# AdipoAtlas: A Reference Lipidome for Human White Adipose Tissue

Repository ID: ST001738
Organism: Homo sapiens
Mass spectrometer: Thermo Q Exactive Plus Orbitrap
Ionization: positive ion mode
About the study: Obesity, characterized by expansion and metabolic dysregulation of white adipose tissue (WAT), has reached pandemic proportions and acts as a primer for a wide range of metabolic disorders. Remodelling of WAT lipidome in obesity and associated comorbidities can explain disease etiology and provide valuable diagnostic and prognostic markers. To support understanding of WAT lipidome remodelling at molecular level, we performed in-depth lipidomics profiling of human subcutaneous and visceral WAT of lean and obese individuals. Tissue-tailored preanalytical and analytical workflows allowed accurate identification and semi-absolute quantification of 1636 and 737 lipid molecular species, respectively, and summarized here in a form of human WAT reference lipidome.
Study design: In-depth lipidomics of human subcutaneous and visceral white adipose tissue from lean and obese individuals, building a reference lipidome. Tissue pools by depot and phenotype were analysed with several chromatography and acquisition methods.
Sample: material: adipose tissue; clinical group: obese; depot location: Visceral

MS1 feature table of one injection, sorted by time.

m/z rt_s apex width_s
212.074 883 2.2e6 17
144.982 884 1.1e7 6
835.621 884 3.7e6 16
814.691 884 3.7e6 18
214.095 884 2.1e6 14
819.647 885 3.7e6 17
815.695 885 2.1e6 16
158.027 886 2.6e7 5
214.084 886 2.5e6 15
149.023 887 2.8e6 12
144.982 891 1.1e7 5
103.956 891 3.1e6 12
100.076 892 4.4e6 3
118.087 894 2.5e6 20
141.000 895 8.4e6 11
214.085 895 2.5e6 15
198.185 896 1.5e7 60
733.574 896 4.4e6 16
100.076 896 4.1e6 4
717.600 897 6.7e6 17
141.000 897 8.2e6 3
713.648 899 5.3e6 15
100.076 899 3.9e6 5
103.132 900 1.1e7 6
712.645 900 1.1e7 16
146.980 901 4.6e6 11
158.027 902 2.7e7 16
103.956 902 2.8e6 6
149.023 903 2.6e6 8
141.000 903 8.2e6 8
738.660 904 2.5e7 18
743.616 904 1.4e7 21
144.982 904 1.0e7 5
759.589 904 8.9e6 20
214.095 904 2.3e6 21
100.076 906 4.4e6 7
103.956 909 2.5e6 7
100.076 909 4.2e6 5
231.116 910 9.8e6 1159
103.132 910 1.1e7 3
